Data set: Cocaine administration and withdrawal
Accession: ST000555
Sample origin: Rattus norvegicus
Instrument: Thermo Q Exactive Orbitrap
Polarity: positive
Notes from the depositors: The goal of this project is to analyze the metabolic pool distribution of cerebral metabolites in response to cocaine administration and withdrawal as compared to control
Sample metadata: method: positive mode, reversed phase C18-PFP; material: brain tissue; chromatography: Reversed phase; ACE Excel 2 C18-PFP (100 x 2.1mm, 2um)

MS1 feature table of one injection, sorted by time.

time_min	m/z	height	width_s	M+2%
3.04	641.5	7.7e4	2	-
3.04	95.3	7.5e4	2	-
3.04	612.4	7.0e4	4	-
3.04	548.5	5.6e4	2	-
3.04	770.2	4.5e4	4	-
3.04	931.5	4.5e4	2	-
3.04	332.3	3.5e4	2	-
3.04	547.4	2.6e4	2	-
3.04	799.3	2.5e4	4	-
3.04	773.0	2.2e4	9	-
3.05	616.9	1.0e5	2	-
3.05	767.0	9.0e4	4	-
3.05	550.3	4.9e4	2	-
3.05	811.4	4.4e4	6	-
3.05	981.7	3.9e4	3	-
3.05	731.3	2.8e4	9	-
3.05	796.6	2.7e4	3	-
3.05	781.3	2.4e4	3	-
3.06	981.0	6.1e4	3	-
3.06	776.2	4.3e4	3	-
3.06	788.7	3.0e4	3	-
3.06	772.5	2.5e4	5	-
3.06	467.5	2.3e4	3	-
3.07	589.1	1.0e5	3	-
3.07	578.5	4.7e4	3	-
3.07	459.2	4.4e4	2	-
3.07	481.3	4.0e4	2	-
3.07	795.7	3.1e4	6	-
3.07	801.5	2.8e4	2	-
3.07	982.3	2.4e4	4	-
3.07	742.6	7.6e4	3	-
3.07	730.8	5.0e4	2	-
3.07	859.1	2.3e4	2	-
3.07	738.1	2.3e4	6	-
3.07	768.4	2.2e4	6	-
3.08	774.5	7.4e4	5	-
3.08	732.2	5.0e4	3	-
3.08	619.7	4.5e4	2	-
3.08	777.1	3.5e4	3	-
3.08	818.8	3.1e4	2	-
3.08	772.2	2.9e4	5	-
3.08	836.9	2.4e4	4	-
3.09	650.9	9.3e4	2	-
3.09	774.8	5.1e4	2	-
3.09	877.7	4.2e4	3	-
3.09	826.6	3.7e4	3	-
3.09	702.1	3.4e4	2	-
3.09	753.4	3.3e4	2	-
3.09	791.0	2.4e4	3	-
3.09	644.6	2.3e4	5	-
3.09	378.1	9.8e4	2	-
3.09	606.2	5.3e4	3	-
3.09	172.2	4.4e4	23	-
3.09	785.1	4.0e4	4	-
3.09	812.6	3.8e4	4	-
3.09	822.8	3.8e4	4	-
3.09	802.1	3.2e4	2	-
3.09	750.0	3.1e4	2	-
3.09	679.5	3.0e4	3	-
3.09	853.8	2.9e4	2	-
3.09	755.9	2.8e4	2	-
3.09	789.1	2.5e4	5	-
3.09	788.2	2.5e4	3	-
3.09	769.5	2.4e4	2	-
3.09	686.3	2.3e4	3	-
3.09	712.9	2.2e4	1	-
3.10	138.2	9.7e4	3	-
3.10	156.1	8.6e4	2	-
3.10	652.1	8.6e4	2	-
3.10	828.7	8.5e4	2	28
3.10	586.1	6.2e4	2	-
3.10	799.9	3.7e4	2	-
3.10	301.9	3.6e4	2	-
3.10	659.7	3.2e4	5	-
3.10	976.0	3.1e4	4	-
3.10	804.2	2.8e4	5	-
3.10	723.9	2.5e4	5	-
3.10	276.1	2.3e4	4	-
3.10	785.7	5.1e4	2	-
3.10	976.5	5.0e4	2	-
3.10	683.8	4.3e4	4	-
3.10	823.9	4.3e4	3	-
3.10	283.8	3.8e4	1	-
3.10	827.6	3.8e4	2	-
3.10	277.1	3.3e4	5	-
3.10	727.6	3.1e4	5	-
3.10	856.3	3.0e4	2	-
3.10	658.2	2.6e4	4	-
3.10	908.4	2.4e4	5	-
3.10	354.8	2.3e4	2	-
3.11	692.3	6.2e4	4	-
3.11	649.0	5.9e4	3	-
3.11	348.2	5.7e4	2	-
3.11	155.1	4.5e4	32	-
3.11	822.2	4.2e4	3	-
3.11	240.1	3.0e4	5	-
3.11	273.1	2.6e4	2	-
3.11	660.4	2.4e4	3	-
3.11	749.0	2.4e4	5	-
3.11	325.2	2.3e4	2	-
